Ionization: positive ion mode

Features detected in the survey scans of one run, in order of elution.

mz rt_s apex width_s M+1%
526.438 853 2.3e1 5 -
658.528 853 1.6e1 4 -
141.977 853 5.7e1 4 -
385.206 853 4.9e1 8 -
813.403 853 4.5e1 4 -
729.517 853 3.1e1 6 -
335.267 854 5.8e1 4 -
813.418 854 5.0e1 6 -
767.410 854 3.8e1 3 -
739.442 854 3.1e1 4 74
452.421 854 1.7e1 5 -
385.197 854 6.1e1 4 -
384.706 854 3.9e1 4 -
816.412 854 1.6e1 4 -
184.992 855 5.9e1 2 -
435.262 855 1.5e1 4 -
143.963 856 6.1e1 7 -
115.970 856 2.8e1 6 -
728.509 857 4.9e1 5 -
433.252 857 2.8e1 6 -
384.700 857 3.5e1 3 -
145.960 857 2.9e1 10 -
142.997 857 1.7e1 8 -
263.242 858 5.2e1 4 -
601.435 858 4.5e1 5 -
618.426 858 3.7e1 4 -
186.985 858 3.4e1 12 -
573.401 858 3.2e1 4 -
355.294 858 2.3e1 6 35
615.417 859 6.6e1 3 -
383.266 859 3.6e1 4 -
673.434 859 2.6e1 4 -
143.965 860 7.4e1 7 -
115.967 860 3.1e1 6 -
286.911 861 1.5e1 3 -
443.341 861 2.9e1 6 -
243.890 862 6.6e1 15 -
113.968 862 1.9e1 9 -
101.008 862 1.5e1 6 -
141.000 863 4.1e1 10 -
492.452 864 1.5e1 3 -
115.970 864 2.7e1 15 -
141.961 864 2.1e1 3 -
541.192 865 3.0e1 3 30
101.076 865 2.8e1 6 -
466.435 865 2.8e1 6 -
141.985 866 5.2e1 10 -
142.992 866 2.0e1 9 -
562.547 867 1.5e1 5 -
284.918 867 1.5e1 4 -
243.893 868 5.8e1 6 -
223.992 868 2.4e1 5 -
140.996 869 4.2e1 7 -
145.962 869 2.8e1 9 -
291.617 869 1.5e1 4 -
369.190 869 3.3e1 2 -
241.889 869 1.7e1 5 -
492.460 869 1.4e1 6 -
352.334 870 3.1e1 4 -
422.393 870 2.0e1 4 -
144.989 870 1.6e1 3 -
512.248 870 1.5e1 4 -
520.481 870 1.5e1 5 -
139.991 871 8.0e1 12 -
184.989 871 6.4e1 14 -
608.627 871 2.1e1 5 -
521.239 871 2.0e1 4 -
284.914 871 1.9e1 6 -
613.234 871 2.2e1 11 -
156.994 871 1.6e1 8 -
503.232 871 1.5e1 4 -
518.478 871 1.5e1 5 -
145.957 872 2.2e1 6 -
337.283 872 1.9e1 8 -
622.647 872 1.7e1 5 -
618.601 872 1.5e1 7 -
578.208 873 3.4e1 5 -
284.921 873 2.3e1 10 -
141.984 873 4.7e1 6 -
502.729 873 2.5e1 4 -
271.605 873 2.1e1 6 -
494.473 873 1.6e1 4 -
534.501 873 1.6e1 4 -
417.248 873 1.5e1 3 -
506.483 874 2.0e1 6 -
580.230 874 1.8e1 6 -
528.323 874 1.8e1 5 -
291.119 874 1.5e1 7 -
302.985 875 5.0e1 6 -
967.560 875 2.7e1 6 -
243.890 875 4.4e1 5 -
546.500 875 1.7e1 4 -
628.555 876 2.1e1 5 -
480.467 876 1.8e1 12 -
538.547 876 1.5e1 3 -
543.196 876 2.5e1 5 -
145.962 876 1.8e1 3 -
632.615 876 1.4e1 4 -
484.287 877 3.1e1 11 -
781.344 877 2.6e1 7 -
482.466 877 2.2e1 5 -
615.227 877 1.6e1 5 -
514.323 877 1.6e1 4 -
947.535 877 4.5e1 6 -
272.102 877 2.2e1 5 -
512.737 877 1.9e1 5 -
639.133 878 5.5e1 8 -
687.123 878 2.7e1 7 -
507.278 878 2.5e1 5 -
554.584 878 1.7e1 10 -
321.202 878 2.0e1 4 -
542.195 879 4.8e1 12 -
352.330 879 4.4e1 4 -
503.235 879 4.3e1 12 -
537.202 879 3.9e1 8 -
101.072 879 3.1e1 16 -
449.269 879 6.9e1 18 -
987.522 879 6.6e1 8 -
502.230 879 6.6e1 15 54
1023.466 879 5.4e1 9 -
511.744 879 3.6e1 5 -
511.236 880 7.9e1 10 -
947.546 880 5.2e1 8 59
988.538 880 3.9e1 11 -
1121.409 880 2.5e1 9 68
1019.479 880 2.4e1 5 -
604.600 880 2.2e1 5 -
528.350 880 4.3e1 6 -
367.634 880 3.4e1 4 -
388.148 880 2.6e1 3 -
659.295 881 7.8e1 4 -
184.992 881 4.4e1 3 -
967.544 881 4.1e1 7 -
754.522 881 2.2e1 4 -
592.599 881 1.9e1 6 -
529.392 881 4.2e1 5 -
269.103 881 2.7e1 8 -
731.448 882 7.2e1 10 -
987.544 882 6.7e1 7 -
354.348 882 4.1e1 5 -
685.143 882 3.9e1 5 -
223.997 882 2.3e1 5 -
337.284 882 1.5e1 5 -
527.243 882 1.5e1 5 -
949.570 882 1.4e1 3 -
433.242 882 4.8e1 11 -
1022.472 882 4.3e1 8 -
291.612 882 3.1e1 4 -
543.197 882 3.1e1 3 -
482.473 882 1.8e1 4 -
467.276 883 6.9e1 19 -
1024.475 883 2.6e1 8 -
580.213 883 1.9e1 7 -
641.133 884 2.9e1 4 -
606.616 884 2.3e1 3 -
512.736 884 2.2e1 6 -
480.452 884 1.5e1 8 -
578.210 884 3.7e1 9 -
562.537 885 2.1e1 9 -
660.665 885 1.6e1 4 -
1026.475 885 1.4e1 7 -
141.987 885 4.8e1 3 -
532.501 885 1.6e1 6 -
989.528 886 2.2e1 4 -
492.458 886 2.1e1 5 -
546.504 886 2.0e1 5 -
540.710 886 2.0e1 4 -
610.634 886 1.5e1 6 -
967.560 886 4.9e1 13 -
511.245 887 3.8e1 6 -
536.197 887 2.9e1 5 -
548.531 887 2.1e1 4 -
552.542 887 2.0e1 4 -
492.466 887 1.9e1 11 -
578.580 887 2.5e1 4 -
622.631 887 2.1e1 9 -
732.464 887 2.0e1 4 -
290.615 888 5.3e1 7 -
182.964 888 3.3e1 7 -
272.096 888 1.5e1 4 -
354.345 888 6.4e1 4 -
522.513 888 2.5e1 5 -
989.552 888 2.4e1 7 -
639.129 889 4.6e1 8 57
534.509 889 2.2e1 6 -
873.518 889 2.0e1 5 -
636.641 889 1.8e1 7 -
1024.464 889 1.6e1 5 -
685.137 889 2.8e1 9 -
520.504 889 2.6e1 9 -
588.556 889 2.3e1 10 -
269.098 889 1.5e1 4 -
101.009 889 1.4e1 6 -
536.534 890 2.2e1 4 -
486.296 890 1.9e1 5 -
530.341 890 1.7e1 4 -
586.551 890 1.5e1 4 -
540.685 890 1.5e1 4 -
312.273 891 4.3e1 5 -
528.341 891 2.2e1 7 -
182.969 891 4.2e1 2 -
245.886 891 2.9e1 4 -
590.580 892 2.4e1 7 -
512.512 892 2.0e1 5 -
536.201 892 1.9e1 7 -
967.575 893 3.7e1 7 -
265.260 893 3.2e1 3 -
243.887 894 7.8e1 4 -
550.543 894 2.5e1 2 -
662.678 894 1.9e1 4 -
642.142 894 1.6e1 7 -
637.306 894 1.5e1 4 -
145.959 895 3.8e1 4 -
101.013 895 1.8e1 4 -
1125.399 895 1.5e1 5 -
466.442 895 2.6e1 3 -
632.624 895 2.4e1 3 -
165.993 895 2.4e1 11 -
1021.459 895 1.7e1 3 -
239.239 895 1.6e1 4 -
485.299 896 6.2e1 6 -
482.475 896 3.0e1 3 -
574.537 896 2.2e1 5 -
582.609 896 1.8e1 3 -
186.983 896 4.3e1 10 -
594.604 896 3.0e1 4 -
648.668 896 2.4e1 3 -
1025.509 896 1.7e1 3 -
284.918 897 4.4e1 24 -
494.480 897 3.2e1 7 -
312.266 897 1.9e1 3 -
968.576 897 1.5e1 4 -
536.527 897 3.1e1 5 -
562.537 897 2.9e1 6 -
616.594 897 2.3e1 7 -
498.509 897 2.0e1 4 -
636.660 897 1.9e1 4 -
578.198 897 1.9e1 8 -
142.993 898 3.2e1 11 -
606.599 898 3.1e1 3 -
641.129 898 2.6e1 6 -
468.292 898 2.9e1 7 -
494.486 898 2.7e1 4 -
608.622 899 3.0e1 7 -
588.565 899 2.4e1 6 -
715.212 899 2.0e1 6 -
286.908 899 1.5e1 4 -
112.519 899 6.0e1 10 15
580.588 899 3.8e1 15 39
304.984 899 3.4e1 6 -
632.622 899 2.5e1 3 -
100.964 899 1.7e1 8 -
672.656 899 1.7e1 6 -
542.207 900 4.8e1 9 -
284.921 900 4.2e1 10 -
602.574 900 2.4e1 7 -
646.627 900 2.4e1 8 -
283.281 900 2.3e1 3 -
518.476 900 2.1e1 8 -
270.097 900 4.7e1 5 -
662.664 900 1.9e1 6 -
490.452 900 1.6e1 4 -
614.552 900 1.4e1 4 -
137.965 900 1.4e1 4 -
263.244 901 7.7e1 3 -
338.182 901 6.6e1 3 -
592.596 901 3.2e1 3 -
566.575 901 2.9e1 4 -
578.574 901 3.9e1 11 -
520.492 901 3.1e1 5 -
582.607 901 2.9e1 4 -
110.020 901 2.4e1 6 -
338.357 901 2.2e1 4 -
549.530 901 2.2e1 7 -
644.603 901 1.8e1 5 -
399.409 902 2.2e1 2 -
156.991 902 1.7e1 3 -
336.335 902 6.4e1 6 -
534.513 902 3.3e1 5 -
574.548 902 2.5e1 3 -
239.242 902 2.5e1 9 -
624.653 902 2.3e1 3 -
572.515 902 2.0e1 4 -
682.155 902 2.0e1 7 -
563.547 902 1.8e1 7 -
537.541 902 1.8e1 8 -
506.256 902 1.7e1 3 -
245.883 903 4.1e1 4 -
682.169 903 2.7e1 9 -
511.503 903 1.7e1 7 -
967.561 903 1.6e1 7 -
524.530 903 3.6e1 6 -
510.517 903 3.2e1 6 -
186.985 904 4.9e1 9 -
596.617 904 3.2e1 4 -
101.013 904 3.1e1 5 -
540.205 904 2.9e1 7 -
436.385 904 2.4e1 5 -
158.968 904 2.2e1 5 -
146.985 904 2.2e1 9 -
102.507 904 1.8e1 8 -
117.965 904 2.7e1 8 -
638.665 904 2.4e1 3 -
113.966 904 1.9e1 9 -
631.613 904 1.7e1 2 -
551.545 905 2.4e1 11 -
584.252 905 1.4e1 6 -
496.490 905 4.0e1 6 -
453.791 905 2.5e1 7 -
651.666 905 1.6e1 3 -
969.581 906 5.0e1 17 -
594.605 906 4.1e1 3 -
715.207 906 2.6e1 4 -
581.580 906 2.4e1 4 -
579.579 906 2.1e1 5 -
156.995 906 2.1e1 4 -
580.229 906 4.5e1 4 -
538.542 906 3.5e1 8 -
546.505 906 2.7e1 4 -
512.531 906 2.5e1 4 -
610.652 906 2.4e1 5 -
513.260 906 1.5e1 5 -
291.277 907 6.1e1 2 -
641.141 907 5.0e1 23 -
309.309 907 3.8e1 3 -
552.560 907 3.6e1 6 -
608.620 907 3.3e1 6 -
534.505 907 3.3e1 3 -
506.480 907 3.1e1 11 -
291.621 907 2.3e1 13 -
494.483 907 2.2e1 4 -
567.570 907 1.9e1 6 -
555.576 907 1.8e1 3 -
634.651 907 3.4e1 4 -
565.550 907 2.5e1 10 -
970.594 907 2.2e1 6 -
683.169 907 1.9e1 4 -
547.500 907 1.8e1 5 -
623.645 907 1.6e1 3 -
634.630 908 3.3e1 9 -
565.576 908 2.2e1 6 -
678.687 908 2.0e1 3 -
528.563 908 1.8e1 11 -
1026.518 908 1.5e1 5 -
553.566 908 2.5e1 5 -
558.529 908 2.1e1 3 -
113.518 908 1.7e1 9 -
698.671 908 1.6e1 9 -
601.550 908 1.5e1 8 -
244.889 908 1.5e1 7 -
970.577 909 2.7e1 12 -
644.623 909 2.5e1 5 -
182.190 909 2.1e1 6 -
689.166 909 1.8e1 3 -
125.972 909 1.8e1 5 -
541.558 909 1.7e1 5 -
702.703 909 1.7e1 4 -
245.888 909 6.0e1 10 -
114.019 909 3.2e1 8 -
596.613 909 3.2e1 5 -
562.544 909 3.1e1 9 -
539.535 909 2.7e1 7 -
492.458 909 2.5e1 5 -
607.615 909 2.4e1 4 -
291.627 909 2.3e1 4 -
512.522 909 2.2e1 5 54
665.691 909 1.5e1 4 -
223.994 910 4.5e1 18 -
142.994 910 3.8e1 9 -
618.608 910 3.7e1 17 -
530.363 910 3.2e1 6 -
100.960 910 2.7e1 5 -
630.614 910 2.6e1 7 -
156.998 910 2.5e1 4 -
523.511 910 2.2e1 5 -
1025.494 910 2.2e1 9 -
103.959 910 1.9e1 10 -
137.969 910 1.6e1 6 -
465.266 910 5.5e1 10 -
101.509 910 4.5e1 14 -
498.512 910 3.7e1 10 -
636.644 910 3.5e1 7 -
676.692 910 2.8e1 4 -
603.582 910 1.9e1 7 -
1027.507 910 1.5e1 4 -
449.277 911 6.7e1 10 -
524.527 911 4.7e1 9 -
991.574 911 4.4e1 6 -
182.198 911 1.9e1 17 -
991.554 911 4.9e1 5 -
606.610 911 4.1e1 3 -
687.155 911 3.0e1 9 -
574.539 911 2.8e1 4 -
381.217 911 2.6e1 3 -
602.578 911 2.6e1 6 -
535.516 911 2.2e1 10 -
529.256 911 1.8e1 5 -
470.483 911 1.8e1 5 -
113.969 911 1.8e1 6 -
631.616 911 1.7e1 8 -
